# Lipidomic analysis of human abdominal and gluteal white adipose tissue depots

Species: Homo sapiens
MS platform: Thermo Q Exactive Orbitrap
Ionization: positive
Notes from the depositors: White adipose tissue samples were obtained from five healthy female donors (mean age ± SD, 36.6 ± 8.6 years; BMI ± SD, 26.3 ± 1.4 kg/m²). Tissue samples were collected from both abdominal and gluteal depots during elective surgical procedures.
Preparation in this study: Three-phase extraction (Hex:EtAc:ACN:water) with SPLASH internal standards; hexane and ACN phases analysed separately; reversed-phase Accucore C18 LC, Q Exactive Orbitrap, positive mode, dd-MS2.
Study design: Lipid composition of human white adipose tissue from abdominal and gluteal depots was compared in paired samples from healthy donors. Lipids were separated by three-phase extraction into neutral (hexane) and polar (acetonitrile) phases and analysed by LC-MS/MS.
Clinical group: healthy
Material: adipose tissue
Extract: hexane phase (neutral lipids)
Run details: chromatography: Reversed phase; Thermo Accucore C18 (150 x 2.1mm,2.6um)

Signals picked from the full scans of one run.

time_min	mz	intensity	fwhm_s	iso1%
8.45	978.835	2.5e5	11	-
8.45	372.137	1.1e5	483	-
8.45	287.242	6.2e4	16	-
8.50	374.064	6.2e4	70	-
8.54	395.332	7.8e5	13	32
8.59	494.567	1.7e5	27	-
8.59	513.420	6.3e4	37	-
8.63	373.900	7.1e4	35	-
8.68	441.374	2.3e5	11	-
8.68	863.755	8.0e4	40	-
8.76	409.311	3.8e5	11	-
8.76	511.378	8.8e4	21	-
8.76	507.139	7.1e4	62	-
8.76	797.744	6.0e4	21	-
8.76	402.359	5.8e4	24	-
8.81	422.343	2.7e5	11	-
8.81	905.765	7.0e4	62	-
8.81	261.093	6.6e4	13	-
8.81	793.676	6.0e4	43	-
8.85	454.866	6.5e4	24	-
8.85	385.155	6.3e4	35	-
8.90	438.348	1.4e6	13	29
8.90	416.365	1.1e6	13	30
8.90	635.516	2.7e5	11	-
8.90	454.322	2.6e5	11	-
8.90	433.368	1.4e5	13	-
8.90	479.375	1.1e5	11	-
8.90	259.191	7.3e4	30	-
8.90	879.747	6.6e4	19	-
8.90	314.278	6.2e4	51	-
8.90	638.473	5.8e4	27	-
8.94	469.367	8.2e5	13	31
8.94	447.385	2.7e5	22	38
8.94	317.116	7.9e4	101	-
8.94	346.881	6.4e4	32	-
8.94	262.888	5.5e4	16	-
8.94	299.222	5.4e4	22	-
8.99	257.100	6.3e4	40	-
8.99	474.344	6.1e4	14	-
9.03	924.272	4.7e5	13	87
9.03	383.332	1.8e5	16	-
9.03	514.878	6.1e4	54	-
9.08	607.393	3.5e5	11	-
9.08	652.451	2.6e5	11	-
9.08	333.300	8.3e4	224	-
9.08	449.361	6.4e4	19	-
9.12	458.349	5.9e4	54	-
9.17	586.439	3.2e5	11	-
9.17	726.024	7.2e4	48	-
9.17	396.908	7.0e4	56	-
9.17	746.566	6.4e4	35	-
9.17	479.263	5.9e4	21	-
9.21	336.129	1.1e5	147	-
9.21	533.419	9.2e4	11	-
9.21	417.347	7.2e4	51	-
9.26	640.588	2.7e5	29	44
9.26	372.167	7.0e4	77	-
9.26	549.488	5.7e4	30	-
9.30	565.388	1.6e6	19	32
9.30	647.424	6.7e5	8	46
9.30	738.524	4.0e5	11	-
9.30	710.492	3.2e5	11	-
9.30	558.474	2.8e5	24	37
9.30	383.316	2.3e5	24	-
9.30	356.289	1.6e5	27	-
9.30	586.505	8.3e4	16	-
9.35	700.235	1.4e6	13	64
9.35	547.401	7.9e5	13	38
9.35	569.382	6.2e5	11	37
9.35	592.459	2.0e5	13	-
9.35	919.817	7.7e4	112	-
9.35	429.261	5.8e4	35	-
9.39	559.435	1.8e5	19	-
9.39	416.375	1.7e5	85	-
9.39	651.868	8.5e4	115	-
9.39	863.755	6.8e4	69	-
9.43	536.167	1.1e6	19	51
9.43	485.361	4.0e5	19	33
9.43	554.479	2.6e5	16	-
9.43	291.253	1.2e5	360	-
9.43	319.285	7.3e4	67	-
9.43	269.175	6.1e4	56	-
9.48	501.335	1.6e5	13	-
9.48	618.350	1.1e5	320	-
9.48	503.412	1.1e5	48	-
9.48	640.514	9.7e4	54	-
9.48	782.651	9.5e4	32	-
9.48	530.443	9.4e4	32	-
9.48	354.895	8.2e4	152	-
9.48	463.378	7.8e4	11	-
9.48	315.254	7.7e4	53	-
9.48	532.386	7.6e4	99	-
9.48	768.635	7.6e4	112	-
9.48	711.598	7.3e4	107	-
9.52	313.144	6.4e5	347	-
9.52	493.390	4.7e5	16	36
9.52	881.732	2.5e5	11	62
9.52	535.401	2.2e5	13	-
9.52	328.082	1.1e5	269	-
9.52	317.886	1.1e5	422	-
9.52	411.173	9.6e4	149	-
9.52	363.229	9.4e4	27	-
9.52	674.412	8.0e4	232	-
9.52	602.428	7.8e4	21	-
9.52	337.274	7.5e4	88	-
9.52	259.191	7.3e4	53	-
9.52	518.370	7.2e4	171	-
9.52	341.269	6.9e4	32	-
9.52	432.333	6.7e4	109	-
9.52	275.201	6.6e4	149	-
9.52	513.420	6.4e4	11	-
9.57	607.392	8.5e5	11	41
9.57	624.419	4.8e5	11	-
9.57	652.450	4.3e5	11	-
9.57	491.376	8.1e4	48	-
9.57	642.472	6.9e4	51	-
9.61	273.185	8.3e4	208	-
9.61	505.892	8.2e4	24	-
9.66	460.335	4.1e5	8	-
9.66	358.855	1.1e5	315	-
9.66	462.345	1.0e5	13	-
9.66	766.620	8.6e4	91	-
9.66	457.273	7.9e4	48	-
9.66	483.844	6.7e4	37	-
9.66	495.835	5.9e4	77	-
9.70	624.521	1.3e5	16	-
9.70	371.280	7.0e4	139	-
9.70	433.366	6.7e4	11	-
9.75	317.116	7.6e4	43	-
9.75	342.869	6.8e4	48	-
9.79	539.409	2.6e5	32	37
9.79	562.484	1.0e5	29	-
9.79	312.226	6.6e4	61	-
9.83	606.511	2.4e5	13	-
9.83	611.466	1.1e5	13	-
9.83	443.833	6.5e4	40	-
9.83	469.394	6.4e4	37	-
9.88	758.571	9.0e4	35	-
9.88	251.001	8.6e4	125	-
9.88	304.155	7.3e4	181	-
9.88	682.563	6.6e4	16	-
9.88	414.869	5.9e4	37	-
9.97	522.599	2.4e5	40	42
9.97	647.424	1.5e5	19	-
9.97	289.274	7.3e4	107	-
9.97	391.108	6.6e4	27	-
9.97	492.406	6.5e4	37	-
9.97	532.883	6.2e4	24	-
9.97	475.311	5.4e4	29	-
10.01	998.291	4.6e5	8	82
10.01	346.881	6.3e4	32	-
10.06	601.497	2.6e5	11	-
10.06	519.440	1.8e5	43	39
10.06	552.434	1.5e5	19	-
10.06	396.908	7.3e4	56	-
10.10	624.849	8.9e4	168	-
10.10	474.344	6.3e4	40	-
10.10	299.222	5.9e4	29	-
10.14	335.126	4.8e5	64	-
10.14	417.347	6.9e4	19	-
10.14	458.349	5.8e4	11	-
10.23	509.506	4.8e5	13	38
10.23	393.299	4.5e5	61	23
10.23	531.487	2.3e5	11	-
10.23	641.839	8.1e4	115	-
10.23	476.309	6.7e4	37	-
10.23	372.067	6.1e4	35	-
10.28	521.319	5.8e5	11	-
10.28	554.428	1.5e5	29	-
10.28	302.145	1.3e5	232	-
10.28	454.866	8.1e4	64	-
10.28	455.314	7.2e4	48	-
10.28	314.278	6.7e4	29	-
10.32	583.880	1.4e5	213	-
10.32	511.356	1.1e5	16	-
10.32	737.613	8.0e4	19	-
10.37	357.148	9.7e5	19	16
10.37	518.458	8.3e5	19	35
10.37	473.400	8.3e5	19	31
10.37	371.163	7.8e5	19	17
10.37	902.818	7.1e5	822	54
10.37	531.442	6.4e5	21	36
10.37	343.132	3.6e5	21	-
10.37	447.384	3.5e5	168	-
10.37	385.179	3.4e5	19	-
10.37	580.495	3.3e5	11	-
10.37	365.106	1.9e5	101	-
10.37	585.451	1.8e5	13	-
10.37	901.806	1.7e5	85	-
10.37	905.837	1.6e5	384	-
10.37	515.893	1.6e5	267	-
10.37	686.557	1.6e5	16	-
10.37	862.751	1.3e5	328	-
10.37	266.173	1.3e5	40	-
10.37	918.812	1.3e5	347	-
10.37	415.107	1.2e5	74	-
10.37	916.798	1.2e5	299	-
10.37	862.786	1.2e5	344	-
10.37	477.098	1.1e5	21	-
10.37	493.123	1.0e5	285	-
10.37	497.458	9.8e4	40	-
10.37	414.432	9.6e4	11	-
10.37	257.190	9.4e4	187	-
10.37	504.443	9.1e4	11	-
10.37	878.748	8.6e4	27	-
10.37	514.484	8.3e4	35	-
10.37	453.862	7.6e4	112	-
10.37	256.963	6.7e4	19	-
10.41	780.636	4.8e5	19	50
10.41	672.543	4.4e5	13	51
10.41	524.505	2.8e5	11	-
10.41	546.488	2.2e5	13	-
10.41	365.278	1.2e5	11	-
10.41	904.763	1.1e5	237	-
10.41	410.857	1.1e5	288	-
10.41	456.141	1.0e5	168	-
10.41	398.174	8.8e4	11	-
10.41	427.847	8.3e4	221	-
10.41	546.464	8.0e4	13	-
10.41	257.137	7.5e4	27	-
10.41	726.024	7.4e4	40	-
10.41	412.854	7.3e4	85	-
10.41	328.358	7.1e4	61	-
10.41	371.328	7.1e4	35	-
10.41	337.236	6.6e4	45	-
10.41	546.832	6.4e4	19	-
10.45	632.527	4.3e5	13	-
10.45	662.502	3.1e5	13	-
10.45	576.498	2.7e5	11	-
10.45	642.532	2.2e5	27	56
10.45	300.896	2.2e5	743	-
10.45	299.111	2.0e5	59	-
10.45	872.772	1.8e5	85	67
10.45	528.500	1.5e5	40	-
10.45	606.511	1.5e5	11	-
10.45	852.796	1.2e5	392	-
10.45	294.241	8.9e4	13	-
10.45	272.945	7.6e4	205	-
10.50	774.254	1.2e6	11	68
10.50	561.450	1.1e6	11	38
10.50	533.455	2.2e5	19	-
10.50	754.620	2.0e5	45	-
10.50	311.930	1.4e5	288	-
10.50	290.867	1.3e5	558	-
10.50	573.851	9.9e4	235	-
10.54	556.494	9.0e5	19	43
10.54	577.444	6.7e5	11	-
10.59	607.392	1.5e6	13	40
10.59	663.409	1.5e6	19	50
10.59	736.543	1.3e6	19	-
10.59	752.538	1.1e6	21	72
10.59	745.492	1.1e6	13	45
10.59	663.530	7.1e5	16	-
10.59	563.467	4.3e5	11	-
10.59	743.393	4.1e5	13	-
10.59	780.533	3.7e5	19	57
10.59	670.410	3.0e5	11	-
10.59	600.468	1.7e5	404	-
10.59	1046.654	1.7e5	16	-
10.59	511.474	1.6e5	45	-
10.59	766.620	1.6e5	96	-
10.63	753.424	1.5e6	11	55
10.63	737.545	1.1e6	16	23
10.63	731.492	8.5e5	19	56
10.63	721.507	8.1e5	19	-
10.63	821.410	5.4e5	13	49
10.63	706.494	5.3e5	13	65
10.63	607.365	5.0e5	8	-
10.63	770.414	3.8e5	11	-
10.63	648.428	3.4e5	11	-
10.63	792.606	3.2e5	11	-
10.63	750.522	2.6e5	13	-
10.63	448.388	1.7e5	112	-
10.63	442.126	1.3e5	630	-
10.63	267.232	1.0e5	507	-
10.68	722.529	1.2e6	21	-
10.68	835.524	4.5e5	19	-
10.68	685.485	3.9e5	19	-
10.68	708.576	3.9e5	21	-
10.68	668.620	2.3e5	19	-
10.68	439.817	1.2e5	77	-
10.68	571.461	1.1e5	117	-
10.68	411.120	9.0e4	170	-
10.72	1075.711	4.2e5	19	73
10.72	304.155	1.3e5	149	-
10.72	283.227	1.1e5	555	-
10.76	564.500	9.1e5	11	-
10.76	547.473	7.7e5	11	37
10.76	722.502	3.9e5	24	-
10.76	388.255	1.3e5	801	-
10.76	334.876	9.4e4	72	-
10.81	613.481	1.4e6	16	52
10.81	587.466	1.1e6	13	36
10.81	583.514	6.9e5	24	-
10.81	629.456	3.9e5	13	44
10.81	659.984	1.3e5	176	-
10.81	549.919	1.1e5	125	-
10.81	795.727	1.1e5	240	-
10.81	461.365	9.0e4	139	-
10.85	816.570	1.9e5	362	46
10.85	306.852	1.1e5	155	-
10.85	317.886	1.0e5	155	-
10.85	464.896	9.6e4	85	-
10.90	522.526	3.8e5	11	-
10.90	533.456	1.8e5	13	-
10.90	571.932	1.2e5	158	-
10.90	278.894	1.0e5	168	-
10.94	284.870	7.7e4	64	-
10.94	656.583	7.5e4	64	-
10.94	446.348	7.2e4	24	-
10.99	550.219	4.4e5	13	49
10.99	598.506	3.9e5	19	45
10.99	603.461	2.0e5	13	-
10.99	427.847	8.1e4	83	-
10.99	505.354	7.4e4	64	-
11.03	639.497	1.0e6	21	33
11.08	655.472	1.9e5	16	50
11.08	553.391	1.5e5	32	-
11.08	651.868	9.6e4	69	-
11.08	653.557	8.0e4	19	-
11.08	452.235	7.9e4	72	-
11.12	546.456	4.0e5	16	-
11.12	540.393	2.2e5	11	-
11.12	535.440	1.2e5	11	-
11.12	461.830	9.1e4	85	-
11.12	305.913	7.6e4	27	-
11.17	538.521	6.4e5	13	35
11.17	259.191	7.2e4	19	-
11.21	560.503	4.7e5	13	-
11.21	520.510	2.2e5	11	-
11.21	573.851	1.2e5	75	-
11.21	550.418	1.1e5	131	-
11.21	551.426	9.9e4	11	-
11.21	546.402	9.1e4	125	-
11.21	734.570	9.0e4	19	-
11.21	420.320	6.6e4	29	-
11.21	456.142	6.5e4	21	-
11.26	436.872	1.1e5	155	-
11.26	629.478	1.1e5	24	-
11.26	682.563	8.5e4	51	-
11.26	425.366	7.4e4	40	-
11.30	624.521	2.2e5	29	38
11.30	575.466	1.9e5	13	-
11.30	570.510	1.2e5	13	-
11.30	746.565	7.1e4	43	-
11.34	483.342	1.3e5	262	-
11.34	660.558	1.2e5	16	-
11.39	794.651	8.4e4	37	-
11.39	838.748	8.2e4	80	-
11.39	715.550	7.9e4	13	-
11.39	575.504	7.0e4	24	-
11.43	736.610	2.1e5	149	56
11.43	741.566	1.2e5	21	-
11.43	550.630	9.7e4	43	-
11.43	385.874	8.9e4	72	-
11.43	932.793	8.4e4	21	-
11.48	686.557	2.1e5	16	-
11.48	532.387	8.3e4	72	-
11.48	266.173	7.1e4	48	-
11.48	454.867	6.2e4	16	-
11.52	658.542	6.7e5	11	-
11.52	663.497	4.0e5	11	-
11.52	622.542	1.6e5	13	-
11.52	261.222	6.6e4	29	-
11.52	445.369	6.2e4	13	-
11.57	596.527	3.0e5	13	-
11.57	601.482	2.0e5	13	-
11.57	586.505	1.4e5	19	-
11.57	762.626	1.4e5	53	-
11.57	767.583	9.1e4	13	-
11.57	628.500	7.8e4	24	-
11.57	378.901	6.2e4	11	-
11.61	324.217	1.3e5	315	-
11.65	848.274	7.6e5	13	79
11.65	651.337	7.4e4	37	-
11.65	469.394	7.3e4	32	-
11.65	344.244	6.9e4	29	-
11.70	385.155	7.2e4	72	-
11.74	582.595	1.5e6	13	39
11.74	575.491	3.4e5	13	-
11.74	702.537	1.2e5	165	-
11.74	349.061	9.6e4	80	-
11.74	270.215	8.6e4	160	-
11.74	527.906	8.5e4	61	-
11.74	342.869	7.7e4	21	-
11.74	252.998	5.9e4	29	-
11.79	788.642	1.0e5	19	-
11.79	426.843	7.9e4	64	-
11.79	396.908	7.6e4	59	-
11.79	424.203	7.4e4	59	-
11.79	301.294	7.1e4	16	-
11.79	275.201	6.6e4	43	-
11.79	391.108	6.1e4	19	-
11.83	368.883	1.5e5	648	-
11.83	793.598	7.7e4	13	-
11.83	514.878	6.9e4	27	-
11.83	456.142	6.8e4	19	-
11.88	394.302	1.4e5	171	-
11.88	768.635	8.4e4	51	-
11.88	644.495	7.6e4	16	-
